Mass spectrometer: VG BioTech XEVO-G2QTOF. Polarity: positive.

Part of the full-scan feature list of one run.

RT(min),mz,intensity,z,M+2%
2.13,309.209,1.5e2,-,-
2.13,129.137,1.4e2,-,-
2.14,181.056,5.0e2,-,-
2.14,169.049,4.3e2,-,-
2.14,382.183,2.8e2,-,-
2.14,161.022,1.8e2,-,-
2.14,371.149,1.2e2,-,-
2.14,413.072,1.2e2,-,-
2.15,150.074,4.2e2,-,-
2.15,111.043,2.0e2,-,-
2.15,281.114,2.0e2,-,-
2.15,182.080,1.9e2,-,-
2.15,137.023,1.8e2,-,-
2.15,601.086,1.4e2,-,-
2.15,385.120,1.3e2,-,-
2.16,798.135,4.3e2,-,-
2.16,409.047,2.7e2,-,-
2.16,354.083,1.8e2,-,-
2.16,135.047,1.3e2,-,-
2.17,467.043,4.5e2,-,-
2.17,413.192,4.5e2,-,-
2.17,468.058,3.8e2,-,-
2.17,179.031,3.2e2,-,-
2.17,152.071,2.8e2,-,-
2.17,141.054,2.5e2,-,-
2.17,474.155,2.4e2,-,-
2.17,443.175,1.9e2,-,-
2.17,330.110,1.7e2,-,-
2.17,390.140,1.7e2,-,-
2.17,147.073,1.2e2,-,-
2.19,259.129,5.0e2,-,-
2.19,197.045,3.6e2,-,-
2.19,388.131,3.0e2,-,-
2.19,156.101,2.7e2,-,-
2.19,796.131,2.1e2,-,-
2.19,354.091,1.8e2,-,-
2.19,458.146,1.3e2,-,-
2.19,341.093,1.2e2,-,-
2.22,125.066,3.5e2,-,-
2.22,345.185,3.4e2,-,-
2.22,129.054,3.3e2,-,-
2.22,678.178,2.5e2,-,-
2.23,224.164,3.8e2,-,-
2.23,164.582,2.5e2,-,-
2.23,149.023,2.1e2,-,-
2.23,111.047,2.0e2,-,-
2.24,138.054,3.8e2,-,-
2.24,135.043,2.7e2,-,-
2.24,428.213,2.0e2,-,-
2.24,385.095,2.0e2,-,-
2.24,319.078,1.7e2,-,-
2.26,157.049,3.9e2,-,-
2.26,337.094,3.4e2,-,-
2.26,608.175,3.3e2,-,-
2.26,281.103,2.2e2,-,-
2.26,468.048,2.0e2,-,-
2.26,110.017,1.9e2,-,-
2.26,159.965,1.5e2,-,-
2.26,175.060,1.3e2,-,-
2.27,136.077,1.8e2,-,-
2.27,202.948,1.7e2,-,-
2.27,261.092,1.5e2,-,-
2.28,131.048,4.0e2,-,-
2.28,245.090,3.5e2,-,-
2.28,149.054,2.4e2,-,-
2.28,103.056,1.3e2,-,-
2.29,137.060,4.1e2,-,-
2.29,245.095,3.8e2,-,-
2.29,135.567,3.7e2,-,-
2.29,415.105,2.6e2,-,-
2.29,198.079,1.7e2,-,-
2.29,343.132,1.7e2,-,-
2.31,289.083,4.2e2,-,-
2.31,237.088,3.5e2,-,-
2.31,277.073,2.5e2,-,-
2.31,308.092,2.0e2,-,-
2.31,259.060,1.5e2,-,-
2.31,235.055,1.3e2,-,-
2.32,165.054,2.8e2,-,-
2.32,485.214,2.0e2,-,-
2.35,277.597,4.8e2,-,-
2.35,278.101,3.6e2,-,-
2.35,169.977,2.1e2,-,-
2.35,481.172,1.9e2,-,-
2.35,514.100,1.4e2,-,-
2.35,175.087,1.3e2,-,-
2.36,289.076,4.3e2,-,-
2.36,195.063,3.5e2,-,-
2.36,158.082,3.2e2,-,-
2.36,337.146,1.9e2,-,-
2.36,337.130,1.6e2,-,-
2.36,189.071,1.5e2,-,-
2.36,382.186,4.7e2,-,-
2.36,557.214,4.5e2,-,-
2.36,158.003,4.1e2,-,-
2.36,285.597,3.0e2,-,-
2.36,365.187,1.4e2,-,-
2.36,181.088,1.2e2,-,-
2.37,181.083,2.8e2,-,-
2.37,321.147,2.3e2,-,-
2.37,589.234,1.8e2,-,-
2.37,179.071,1.5e2,-,-
2.37,1014.273,1.2e2,-,-
2.38,619.249,4.5e2,-,-
2.38,320.165,3.4e2,-,-
2.38,158.117,3.2e2,-,-
2.38,383.182,1.3e2,-,-
2.38,143.036,1.2e2,-,-
2.39,169.049,3.6e2,-,-
2.39,277.601,3.4e2,-,-
2.39,467.058,1.7e2,-,-
2.40,171.064,4.3e2,-,-
2.40,373.109,3.7e2,-,-
2.40,371.100,2.4e2,-,-
2.40,113.059,1.7e2,-,-
2.41,139.039,4.0e2,-,-
2.41,175.061,3.2e2,-,-
2.41,147.043,2.4e2,-,-
2.41,606.253,1.5e2,-,-
2.41,199.988,1.4e2,-,-
2.41,267.144,1.3e2,-,-
2.42,141.958,4.6e2,-,-
2.42,138.054,2.2e2,-,-
2.42,89.108,1.8e2,-,-
2.42,221.130,1.5e2,-,-
2.42,308.197,3.6e2,-,-
2.42,556.201,2.3e2,-,-
2.43,283.129,2.4e2,-,-
2.43,138.056,2.2e2,-,-
2.43,126.073,1.9e2,-,-
2.45,322.218,3.8e2,-,-
2.45,267.135,3.7e2,-,-
2.45,254.141,2.9e2,-,-
2.45,483.192,1.6e2,-,-
2.46,606.236,4.8e2,-,-
2.46,658.160,3.3e2,-,-
2.46,115.085,2.9e2,-,-
2.46,518.149,2.0e2,-,-
2.46,110.017,2.0e2,-,-
2.46,171.996,1.6e2,-,-
2.46,258.137,1.4e2,-,-
2.46,111.045,1.2e2,-,-
2.46,181.054,1.2e2,-,-
2.49,660.170,3.9e2,1,-
2.49,1012.245,1.6e2,-,-
2.49,149.926,1.4e2,-,-
2.50,147.044,2.7e2,-,-
2.50,371.091,2.3e2,-,-
2.50,111.017,2.3e2,-,-
2.50,1014.258,1.9e2,-,-
2.50,211.093,1.2e2,-,-
2.50,467.054,1.2e2,-,-
2.50,409.138,1.2e2,-,-
2.51,111.021,4.1e2,-,-
2.51,278.604,3.3e2,-,-
2.51,171.991,2.5e2,-,-
2.51,1012.228,2.2e2,-,-
2.51,249.075,1.8e2,-,-
2.51,159.028,1.7e2,-,-
2.51,808.276,1.3e2,-,-
2.51,658.151,2.8e2,-,-
2.51,309.099,2.4e2,-,-
2.52,219.051,4.2e2,-,-
2.52,117.051,2.9e2,-,-
2.52,145.049,1.5e2,-,-
2.52,143.069,1.5e2,-,-
2.52,194.119,1.3e2,-,-
2.53,235.057,2.9e2,-,-
2.53,339.150,2.8e2,-,-
2.53,117.055,2.6e2,-,-
2.53,151.037,1.5e2,-,-
2.54,182.985,3.8e2,-,-
2.54,235.061,2.4e2,-,-
2.54,113.963,2.0e2,-,-
2.54,188.034,1.2e2,-,-
2.55,515.120,1.9e2,-,-
2.56,258.083,1.8e2,-,-
2.56,413.082,1.7e2,-,-
2.56,606.245,1.3e2,-,-
2.57,158.002,4.9e2,-,-
2.57,178.053,3.4e2,-,-
2.57,209.152,3.1e2,-,-
2.57,105.069,2.2e2,-,-
2.57,169.976,2.0e2,-,-
2.57,130.045,1.6e2,-,-
2.58,387.156,3.8e2,-,-
2.58,186.956,3.5e2,-,-
2.58,658.165,2.1e2,-,-
2.58,332.127,1.8e2,-,-
2.58,646.227,1.5e2,-,-
2.59,984.356,3.5e2,-,-
2.59,314.181,3.0e2,-,-
2.59,171.994,2.3e2,-,-
2.59,122.096,2.2e2,-,-
2.59,154.990,2.2e2,-,-
2.59,163.074,1.9e2,-,-
2.59,147.077,1.5e2,-,-
2.60,130.007,2.0e2,-,-
2.60,89.506,1.6e2,-,-
2.60,128.946,1.5e2,-,-
2.63,1014.253,1.6e2,-,-
2.63,225.109,1.5e2,-,-
2.63,1013.248,1.4e2,-,-
2.64,519.160,3.6e2,-,-
2.64,303.132,2.2e2,-,-
2.64,727.201,2.0e2,-,-
2.64,322.153,1.6e2,-,-
2.64,175.076,1.4e2,-,-
2.64,346.139,1.4e2,-,-
2.65,193.071,4.6e2,-,-
2.65,110.020,4.5e2,-,-
2.65,501.131,3.9e2,-,-
2.65,337.093,2.9e2,-,-
2.65,225.147,2.6e2,-,-
2.66,341.070,5.3e2,-,-
2.66,1469.302,1.7e2,-,-
2.66,722.174,1.6e2,-,-
2.66,179.065,1.3e2,-,-
2.68,1416.392,3.8e2,-,-
2.68,736.665,3.5e2,-,-
2.68,323.060,3.3e2,-,-
2.68,165.091,3.0e2,-,-
2.68,167.070,2.1e2,-,-
2.72,328.118,3.0e2,-,-
2.72,763.124,2.4e2,1,-
2.72,197.080,1.3e2,-,-
2.76,735.646,4.4e2,-,-
2.76,132.045,4.3e2,-,-
2.76,619.251,3.9e2,-,-
2.76,1471.296,3.6e2,-,-
2.76,659.167,2.9e2,-,-
2.76,806.096,2.0e2,-,-
2.76,199.096,1.8e2,-,-
2.76,1010.232,1.4e2,-,-
2.76,158.115,1.3e2,-,-
2.76,1114.197,1.3e2,-,-
2.76,630.249,1.3e2,-,-
2.78,175.059,4.1e2,-,-
2.78,1116.214,3.6e2,-,-
2.78,499.151,2.8e2,-,-
2.78,559.112,2.2e2,-,-
2.78,1470.276,2.2e2,-,-
2.78,442.162,1.3e2,-,-
2.80,196.062,4.8e2,-,-
2.80,325.090,3.7e2,-,-
2.80,146.060,2.8e2,-,-
2.80,1089.774,2.3e2,-,-
2.80,747.127,2.2e2,1,-
2.80,720.673,1.8e2,2,-
2.80,157.050,1.7e2,-,-
2.82,325.100,1.8e2,-,-
2.84,712.208,3.8e2,-,-
2.84,487.110,2.7e2,-,-
2.84,313.068,2.1e2,-,-
2.84,513.101,2.0e2,-,-
2.88,712.193,4.1e2,-,-
2.88,1413.350,4.0e2,-,-
2.88,382.060,3.1e2,-,-
2.88,689.165,2.8e2,-,-
2.88,245.080,2.5e2,-,-
2.88,339.049,2.4e2,-,-
2.88,1088.726,2.3e2,-,-
2.88,694.179,2.2e2,-,-
2.88,734.143,2.2e2,-,-
2.88,737.656,1.6e2,-,-
2.90,499.133,4.1e2,-,-
2.90,125.059,2.2e2,-,-
2.90,501.145,1.9e2,-,-
2.90,690.182,1.5e2,-,-
2.90,127.039,1.3e2,-,-
2.92,723.183,4.2e2,1,-
2.92,382.065,2.2e2,-,-
2.94,531.118,4.1e2,1,-
2.94,193.071,3.0e2,-,-
2.94,189.091,2.8e2,-,-
2.94,889.230,1.4e2,-,-
2.96,147.080,3.8e2,-,-
2.96,130.007,1.4e2,-,-
2.96,188.962,1.2e2,-,-
2.98,223.135,4.3e2,-,-
2.98,531.161,2.2e2,-,-
2.98,533.131,1.8e2,-,-
3.02,535.141,3.8e2,-,-
3.02,661.180,3.7e2,-,-
3.02,147.043,3.2e2,-,-
3.02,141.958,1.9e2,-,-
3.02,128.952,1.6e2,-,-
3.02,313.067,1.5e2,-,-
3.03,225.145,4.4e2,-,-
3.03,130.160,4.3e2,-,-
3.03,251.139,3.8e2,-,-
3.03,153.127,2.7e2,-,-
3.03,494.224,1.6e2,-,-
3.03,684.217,1.5e2,-,-
3.05,660.185,4.7e2,-,-
3.05,762.116,4.4e2,-,-
3.05,156.102,1.8e2,-,-
3.05,493.231,1.5e2,-,-
3.05,228.165,1.4e2,-,-
3.05,144.083,1.2e2,-,-
3.07,763.103,2.9e2,-,-
3.07,135.040,2.0e2,-,-
3.09,543.133,5.3e2,-,-
3.09,395.058,5.0e2,-,-
3.09,1061.278,2.1e2,-,-
3.09,404.196,2.1e2,-,-
3.09,731.188,1.5e2,-,-
3.09,382.059,1.2e2,-,-
3.10,663.219,4.5e2,-,-
3.10,175.147,4.4e2,-,-
3.10,913.207,3.7e2,-,-
3.10,601.093,3.0e2,-,-
3.10,301.042,2.0e2,-,-
3.10,533.146,1.9e2,-,-
3.15,401.171,4.4e2,-,-
3.15,596.238,4.0e2,-,-
3.15,158.000,3.9e2,-,-
3.15,171.101,3.7e2,-,-
3.15,454.017,3.0e2,-,-
3.15,461.225,2.8e2,-,-
3.15,694.219,2.4e2,-,-
3.16,433.147,4.6e2,-,-
3.16,449.112,3.2e2,-,-
3.16,264.123,2.9e2,-,-
3.16,449.040,1.8e2,-,-
3.18,303.102,4.6e2,-,-
3.18,402.688,3.8e2,-,-
3.18,663.199,3.6e2,-,-
3.18,227.161,2.9e2,-,-
3.18,265.144,2.2e2,-,-
3.18,549.257,2.1e2,1,-
3.18,208.140,1.8e2,-,-
3.18,129.091,1.3e2,-,-
3.20,343.081,3.3e2,-,-
3.20,871.216,2.9e2,-,-
3.20,289.155,2.2e2,-,-
3.20,607.133,2.1e2,-,-
3.21,871.243,3.0e2,-,-
3.21,872.225,2.8e2,-,-
3.21,129.053,1.8e2,-,-
3.21,147.070,1.3e2,-,-
3.22,339.108,3.8e2,-,-
3.22,265.158,3.2e2,-,-
3.22,470.240,3.1e2,-,-
3.22,127.075,2.9e2,-,-
3.22,515.128,2.8e2,-,-
3.22,710.227,2.5e2,-,-
3.22,251.132,2.4e2,-,-
3.22,553.201,2.2e2,-,-
3.22,692.204,1.2e2,-,-
3.24,446.180,4.9e2,-,-
3.24,422.138,4.0e2,-,-
3.24,189.126,3.5e2,-,-
3.24,130.967,2.2e2,-,-
3.24,167.070,1.3e2,-,-
3.24,330.816,1.2e2,-,-
3.27,387.202,5.3e2,-,-
3.27,97.027,3.2e2,-,-
3.27,426.173,3.1e2,-,-
3.27,128.950,1.5e2,-,-
3.28,375.147,4.1e2,-,-
3.28,425.140,2.5e2,-,-
3.28,127.038,2.4e2,-,-
3.28,353.093,2.2e2,-,-
3.28,757.199,1.7e2,-,-
3.28,316.118,1.6e2,-,-
3.28,265.089,1.6e2,-,-
3.29,134.058,3.4e2,-,-
3.29,375.135,3.3e2,-,-
3.29,145.049,3.0e2,-,-
3.29,154.991,1.9e2,-,-
3.29,186.952,1.6e2,-,-
3.29,155.106,1.4e2,-,-
3.29,473.244,1.3e2,-,-
3.31,723.230,2.0e2,-,-
3.31,197.082,1.8e2,-,-
3.32,163.077,2.4e2,-,-
3.32,182.989,1.4e2,-,-
3.32,612.213,1.4e2,-,-
3.34,163.072,5.1e2,-,-
3.34,481.179,4.8e2,-,-
3.34,191.106,3.9e2,-,-
3.34,199.136,2.1e2,-,-
3.34,434.239,2.1e2,-,-
3.34,163.109,1.8e2,-,-
3.34,153.091,1.8e2,-,-
3.36,167.107,4.0e2,-,-
3.36,579.274,3.5e2,1,-
3.36,181.124,3.4e2,-,-
3.36,638.238,2.1e2,-,-
3.36,723.199,1.8e2,-,-
3.36,312.128,1.6e2,-,-
3.40,173.132,4.6e2,-,-
3.40,372.129,3.6e2,-,-
3.40,707.185,2.9e2,-,-
3.40,197.113,2.3e2,-,-
3.40,527.180,1.9e2,-,-
3.40,171.137,1.5e2,-,-
3.41,227.162,4.6e2,-,-
3.41,462.139,3.2e2,-,-
